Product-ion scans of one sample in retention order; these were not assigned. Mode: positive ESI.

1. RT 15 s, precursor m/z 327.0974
191.1026  100
192.1070  11
200.0163  5
200.0667  9
221.0573  9
221.1135  10

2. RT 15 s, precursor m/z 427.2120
96.9342  13
105.0171  9
106.0443  9
134.0384  14
140.0872  17
164.9437  14
177.0476  11
177.0849  15
191.1023  100
192.1083  23
193.1091  15
200.0684  28
219.1124  33
221.0482  17
242.9636  10
257.0960  15
260.0596  13
268.0193  9

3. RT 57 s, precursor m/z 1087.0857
90.0649  6
120.0805  5
166.0870  33
167.0842  6
328.1302  6
381.0982  6
795.2531  6
805.2688  6
922.0125  100
922.1240  5
923.0186  29
923.9938  7

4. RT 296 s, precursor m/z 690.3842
227.0998  29
229.1540  13
230.1239  19
245.1106  100
265.1739  12
314.1790  15
318.1746  13
335.7035  12
344.1831  44
455.2635  25
472.2912  17
523.8130  12
574.3480  19
583.3263  59
584.3295  28
585.3397  13
638.3404  15
688.4299  13

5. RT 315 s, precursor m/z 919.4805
122.9362  66
245.1265  100
337.1658  54
344.1813  64
350.2005  56
431.1447  53
459.2529  54
484.4171  54
489.0441  60
490.2538  54
649.3237  59
669.7702  60
671.8967  78
676.3303  66
733.3664  57
769.8628  56
856.8703  54
870.8170  61

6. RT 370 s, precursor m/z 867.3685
135.0019  6
142.0818  4
176.0776  4
221.1028  4
295.9291  4
339.2201  4
354.2707  4
390.6578  4
437.1920  4
450.9573  5
451.0797  4
453.0282  4
453.1681  100
453.2206  5
454.1716  27
455.1685  10
531.2319  4
757.0748  4

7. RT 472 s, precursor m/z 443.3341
79.0550  12
109.0970  9
147.1183  10
203.0816  8
226.1415  10
231.0104  11
240.9253  9
277.0151  13
283.2714  10
304.0165  9
309.0633  13
324.3312  10
340.3199  22
341.3247  13
343.2372  10
385.0902  13
440.4007  11
443.3362  100

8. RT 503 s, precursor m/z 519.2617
127.0408  9
154.0213  9
192.0953  9
196.9222  10
197.0700  10
251.0407  10
255.8307  11
283.2605  9
299.2040  11
305.2380  11
307.1042  10
310.3019  9
329.9838  11
421.2373  10
502.8069  16
516.3522  13
517.3670  11
519.2618  100

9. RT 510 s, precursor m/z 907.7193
175.1346  4
176.0616  3
242.2777  6
247.0518  3
269.0822  5
465.2718  4
465.3542  100
465.4640  4
466.3575  24
466.4054  9
467.3580  11
468.1690  4
468.3669  4
469.0813  4
685.4172  3
730.8423  4
850.0391  4
896.6399  4

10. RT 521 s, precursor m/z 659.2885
178.0221  8
251.1406  8
323.1945  7
330.0711  9
344.8642  8
347.1643  9
359.1974  9
363.3084  8
370.1686  9
402.1004  9
469.1471  7
490.7561  9
495.2663  16
495.3203  8
551.3249  26
607.3855  7
639.3069  10
659.2855  100

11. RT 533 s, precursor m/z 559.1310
87.0419  7
87.0568  9
131.0719  10
144.0744  7
174.0863  7
190.9041  8
200.8583  7
216.9339  8
227.2370  8
261.9623  9
347.7861  9
375.1028  9
417.8372  8
441.0492  8
452.5120  8
556.3700  8
557.3740  7
559.1309  100

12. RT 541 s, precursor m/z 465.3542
87.9754  7
102.0892  5
133.0868  5
135.0941  6
261.1648  6
262.1906  5
311.0935  7
311.2864  6
329.2544  5
332.0414  6
353.2222  9
359.8108  7
369.1661  9
377.2462  8
423.3611  6
460.2963  8
462.2988  5
465.3532  100

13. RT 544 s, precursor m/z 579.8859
87.0454  92
95.0830  49
131.0283  48
136.0730  44
145.0875  70
196.0912  42
203.1253  44
251.0985  44
258.1532  46
313.2003  50
322.7928  41
368.3472  100
369.3532  52
402.9561  43
423.2403  72
446.9124  42
463.1062  42
576.3802  45

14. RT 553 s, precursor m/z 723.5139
117.9943  12
163.9054  10
184.8889  14
232.0935  13
299.2522  11
334.3315  10
365.2922  11
551.5079  52
552.3373  21
552.5115  21
553.5018  11
578.5459  12
585.4855  12
634.2651  12
685.4353  100
686.3444  11
686.4360  51
687.4437  13

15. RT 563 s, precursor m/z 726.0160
95.0871  6
117.0883  9
118.0872  6
166.1321  7
186.1204  11
215.1477  13
233.1713  10
291.2113  7
299.2538  10
302.7078  6
337.2529  6
551.5007  30
552.5126  7
685.4348  100
685.5121  10
686.4373  37
687.4453  13
688.4307  6

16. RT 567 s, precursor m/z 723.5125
109.1014  12
117.0871  15
118.0939  14
137.1284  11
166.0914  12
235.2359  11
241.1233  14
250.9546  11
284.8222  11
409.2675  12
489.3608  11
551.5021  71
552.5018  21
607.3875  14
639.8907  11
640.9120  12
685.4337  100
686.4371  70

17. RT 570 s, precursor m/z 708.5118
81.0684  10
89.0544  10
140.0651  10
285.8156  10
291.2484  13
371.1633  11
495.2656  39
496.2685  13
523.4720  18
551.3237  62
552.3269  13
553.3369  11
607.3901  100
608.3958  29
609.3902  14
663.4554  49
664.4561  23
705.4967  12

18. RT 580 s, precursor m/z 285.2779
55.9204  17
81.0668  16
104.0591  14
115.0524  16
119.0722  16
131.0879  14
146.0592  38
147.0687  39
164.0938  12
175.0627  100
176.0667  14
184.1045  13
186.0545  61
188.0711  35
189.0738  12
200.1040  12
202.0802  13
208.8878  12

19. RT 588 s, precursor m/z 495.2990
107.0574  12
149.0246  9
163.8113  11
184.8880  11
209.1466  9
217.9191  9
226.9556  10
227.2013  11
251.0804  13
251.1119  10
254.2657  15
299.9750  10
311.2869  9
354.8361  11
385.1960  10
429.1654  13
493.0968  12
495.3004  100

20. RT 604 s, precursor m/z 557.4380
87.0438  10
100.0806  9
119.0873  10
165.1088  13
176.0643  10
177.1131  10
184.8890  11
224.1549  10
266.9798  11
284.8169  9
315.8594  9
328.0185  9
365.9839  10
401.2173  17
407.3186  9
478.7277  9
515.3175  13
557.4396  100

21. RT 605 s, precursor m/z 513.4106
117.0934  11
122.1064  10
148.9250  7
184.8948  7
208.8044  8
215.7584  8
221.1382  9
257.2666  8
284.8116  11
286.9460  7
320.8642  7
401.2429  7
413.2659  8
427.4041  8
469.3271  8
475.3372  7
510.3160  12
513.4171  100

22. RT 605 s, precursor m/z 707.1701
87.0438  12
144.0744  12
179.0231  13
226.0398  14
255.2077  16
257.2538  13
285.0022  12
299.0640  19
318.0076  14
341.0163  18
357.0699  19
361.0640  13
363.1673  16
430.0961  13
495.2572  25
539.9729  13
564.5163  18
707.1706  100

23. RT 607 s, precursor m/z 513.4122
73.8772  5
172.1323  6
176.0668  6
205.1321  6
206.9012  5
231.7813  5
235.7814  6
263.1669  5
275.2806  5
285.0396  5
287.1276  5
457.2967  5
469.3119  10
475.3016  5
481.2141  6
510.8467  6
511.3355  6
513.4120  100

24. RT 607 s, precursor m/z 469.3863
86.0948  4
93.8640  3
121.1049  6
143.0714  5
184.0988  3
184.8869  4
189.1610  4
309.1225  4
314.1127  3
369.2424  3
369.3838  3
419.9892  4
426.2825  3
443.3773  5
454.6623  5
466.3639  4
467.3682  6
469.3858  100

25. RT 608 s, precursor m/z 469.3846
90.9781  4
107.0816  3
123.1120  4
140.9013  4
142.1310  4
184.8892  4
194.1555  5
225.1046  5
283.2527  5
337.1386  4
413.3211  4
421.3418  4
444.7963  3
466.3611  4
466.5345  3
466.8136  6
467.5359  4
469.3831  100

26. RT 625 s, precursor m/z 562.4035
97.0215  10
133.0957  11
269.9561  11
282.2730  33
299.2992  11
307.1108  28
310.3070  42
342.2132  15
342.7650  11
363.1692  100
364.1709  18
407.3214  16
419.2315  52
420.2322  14
475.2979  27
559.3667  17
559.5204  22
560.5221  29

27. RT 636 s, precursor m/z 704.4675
157.1249  40
186.1184  35
203.1287  29
206.1368  50
215.1579  28
221.1413  27
233.1684  47
235.1563  28
244.1562  34
372.9668  29
394.2510  27
465.1518  30
563.3660  31
601.0732  28
663.4507  33
700.9528  29
701.5104  28
704.4598  100

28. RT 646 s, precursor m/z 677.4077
130.0859  10
175.0396  12
203.1297  12
240.0220  17
336.8112  15
346.7856  13
371.1703  10
439.2764  12
511.2487  10
512.2381  10
547.5706  11
619.5316  13
632.5334  10
633.3336  12
634.3882  13
675.4532  10
675.5589  12
677.4139  100

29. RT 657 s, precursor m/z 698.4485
117.0888  38
166.0932  36
177.0888  40
215.1655  40
218.9966  43
226.9458  87
245.1612  43
327.2080  43
364.1179  40
383.2579  37
438.3167  41
486.8595  43
497.7897  43
565.5922  46
567.3334  40
661.5098  37
683.5275  44
698.4543  100

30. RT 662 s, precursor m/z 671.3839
87.0438  13
140.9656  15
148.9785  18
155.1137  15
176.0656  18
185.9921  14
200.9486  14
211.0339  14
249.9288  16
298.9875  16
312.0273  14
372.8809  15
471.3363  15
646.9142  19
668.3865  14
669.4246  19
669.4615  15
671.3821  100

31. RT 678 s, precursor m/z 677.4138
85.1020  19
132.9680  18
135.0024  17
158.9651  17
162.9934  16
177.0686  20
218.9314  16
226.9590  20
233.1461  19
283.0070  16
315.9592  15
405.8205  16
547.3630  16
577.0085  16
637.0081  16
638.4439  15
675.4425  19
677.4144  100

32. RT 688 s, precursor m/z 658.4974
90.9760  24
157.1073  13
158.9617  28
193.1980  14
207.0618  15
225.0733  22
226.9527  21
287.9929  12
394.9384  12
407.2484  12
544.3571  28
544.4141  12
545.3759  13
547.3865  14
655.3312  12
655.6010  12
656.4849  53
658.4995  100

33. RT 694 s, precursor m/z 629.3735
72.8860  14
90.9781  23
115.0733  12
129.9178  11
131.0282  12
158.9669  12
161.0177  12
220.9572  13
244.8002  15
311.9875  11
380.7671  11
399.3285  15
420.0452  13
497.2750  15
519.2025  13
525.9145  12
612.0366  11
629.3723  100

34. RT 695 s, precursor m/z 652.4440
262.2310  18
312.0427  21
322.2846  20
331.1888  18
380.3122  17
439.1973  24
495.2622  69
495.3337  23
496.2591  19
551.3244  100
552.3229  41
553.3286  26
607.3904  27
607.4911  17
608.3860  22
617.8715  18
648.7615  21
650.4606  19

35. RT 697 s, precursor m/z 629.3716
90.9743  4
127.9764  4
174.0490  4
176.0637  7
176.0848  5
192.0119  4
215.1391  5
216.9302  4
256.9565  4
288.9387  5
324.8065  4
430.7794  4
447.9337  4
480.9599  4
609.8646  4
611.3235  4
625.4506  4
629.3712  100

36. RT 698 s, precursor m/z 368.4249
126.9762  6
160.9113  8
176.0728  7
183.1860  10
184.1697  6
184.1886  7
184.8880  5
239.1244  8
243.1343  10
281.0440  8
296.1659  7
299.1636  11
324.3256  11
324.3609  11
325.3318  8
350.3350  6
366.3121  8
368.4277  100

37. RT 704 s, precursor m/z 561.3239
133.1010  12
175.9541  12
190.9815  11
200.8842  10
200.9462  12
216.9287  14
238.9430  12
340.0232  11
356.9482  13
361.1671  11
365.7910  12
395.2458  11
558.4085  11
559.2074  15
559.3873  64
559.5196  100
559.5765  12
561.3258  98

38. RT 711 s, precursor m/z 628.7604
117.0904  7
172.0338  7
215.1419  9
380.7575  9
467.8175  8
474.3113  11
530.3857  31
531.3942  10
531.4711  7
532.0900  7
538.0818  8
586.4396  100
586.5048  11
587.4420  25
588.4389  13
625.4030  7
626.9305  7
628.7524  18

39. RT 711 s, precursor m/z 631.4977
67.0511  17
226.9483  25
259.9622  15
297.0592  16
363.1947  15
368.1213  15
378.3176  15
418.2461  24
474.3137  78
475.3160  50
476.3193  17
530.3775  100
531.3821  40
532.3859  19
586.4396  56
587.4483  50
629.1099  15
629.1498  15

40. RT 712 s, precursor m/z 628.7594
73.0833  4
90.9728  3
117.0900  6
133.1054  4
186.1215  7
229.1412  4
244.1579  5
251.1561  4
285.2249  4
322.9870  4
430.8145  4
474.3085  5
530.3772  39
531.3788  6
586.4404  100
586.5834  4
587.4398  24
588.4626  5

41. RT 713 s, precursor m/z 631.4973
158.9645  13
200.9516  9
220.1611  8
287.1654  9
362.9445  9
363.1870  8
418.2503  20
439.2982  8
474.3137  100
475.3204  45
476.3207  8
530.3759  85
531.3777  42
532.3876  8
586.4408  81
587.4406  50
588.4304  9
628.4018  9

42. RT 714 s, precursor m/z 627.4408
117.0917  11
157.1034  43
175.1347  12
226.9625  14
266.8990  11
267.8515  12
273.1858  13
380.2561  11
425.1270  11
430.2866  12
467.8216  13
474.3130  17
525.8762  15
530.3740  33
586.4366  100
586.5498  13
587.4433  25
624.4010  23

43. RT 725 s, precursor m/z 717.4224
106.9561  17
137.0975  16
162.0546  15
175.1324  16
195.0043  24
216.9205  18
218.9199  14
226.9530  26
232.1259  14
243.9642  15
315.9820  18
387.0694  14
404.1777  13
439.1876  15
497.2786  100
498.2827  55
713.4995  13
717.4145  32

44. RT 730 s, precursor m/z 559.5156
127.1098  11
135.0060  13
158.0184  11
162.9974  11
163.0253  12
183.1743  12
216.9173  15
219.9211  12
226.0391  12
226.9561  22
239.1535  13
310.8788  13
427.3122  11
470.5578  12
515.3220  16
541.4365  14
557.4364  21
559.5146  100

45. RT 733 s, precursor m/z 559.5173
115.1101  13
168.0340  13
180.0330  12
216.9208  25
218.9153  12
226.9513  60
227.2345  13
230.9810  13
259.1263  13
270.9808  22
283.2576  14
298.0239  21
314.0009  12
369.0907  15
378.8668  12
489.7744  12
557.2984  13
559.5155  100

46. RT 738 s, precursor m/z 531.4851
90.9772  10
134.0163  11
134.9997  10
162.0489  13
174.0444  10
176.0617  9
194.0149  9
206.9042  9
226.9425  9
287.1414  10
313.0534  8
329.3015  10
332.1540  12
364.7641  8
485.2963  9
490.2355  9
529.5216  11
531.4858  100

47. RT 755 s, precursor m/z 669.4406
120.9912  11
123.1171  11
158.9657  10
176.0679  14
216.9209  14
218.9153  9
226.9487  25
247.0274  11
269.9510  9
282.2849  12
294.9421  10
299.3077  12
339.0449  10
475.9273  10
501.3913  10
511.5666  10
646.4551  10
669.4435  100

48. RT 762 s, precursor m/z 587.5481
90.9765  18
132.9884  20
158.9566  17
176.0629  23
199.1322  15
218.0686  13
226.9518  13
263.1736  15
278.0452  16
315.9550  18
367.2401  14
385.1880  18
403.2560  14
405.9597  14
411.3004  14
459.3192  13
553.1068  17
587.5492  100

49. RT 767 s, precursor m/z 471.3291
132.9881  14
135.0044  15
176.0656  22
184.8845  14
190.0368  10
190.9890  10
200.9524  11
226.9491  9
243.0000  17
267.0704  11
283.2601  13
343.1374  11
345.1030  11
348.2826  12
399.2181  12
468.3664  10
469.3818  25
471.3268  100

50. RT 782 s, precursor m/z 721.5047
97.1018  6
99.1200  7
176.0597  5
195.0023  8
229.1491  6
252.8749  6
439.2668  5
452.2821  5
493.3109  5
495.2656  8
551.3343  21
567.2999  5
607.3872  6
608.3975  6
621.4265  5
663.4543  13
664.4500  8
685.4348  100

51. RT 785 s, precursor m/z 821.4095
156.0766  10
156.1271  9
162.0948  9
203.1214  10
216.9164  9
226.9529  12
270.0027  10
270.9705  9
399.6875  9
411.0786  9
485.0730  10
488.3184  10
685.4361  100
686.1524  9
686.4339  36
686.5433  11
756.4948  10
786.4814  10

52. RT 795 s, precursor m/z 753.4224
90.0892  11
155.0069  11
195.0071  11
216.9222  24
218.9205  10
226.9471  28
274.8715  10
284.9151  13
301.1072  10
488.8754  11
551.3396  15
565.5236  22
685.4351  100
685.5253  10
686.4376  39
687.4294  11
697.0135  12
698.8570  11

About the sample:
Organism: Pseudomonas aeruginosa
Acquired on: maXis
Preparation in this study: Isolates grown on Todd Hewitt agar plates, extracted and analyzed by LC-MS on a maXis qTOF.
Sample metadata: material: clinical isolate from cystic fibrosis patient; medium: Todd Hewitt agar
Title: CF Strains Todd Hewitt Agar
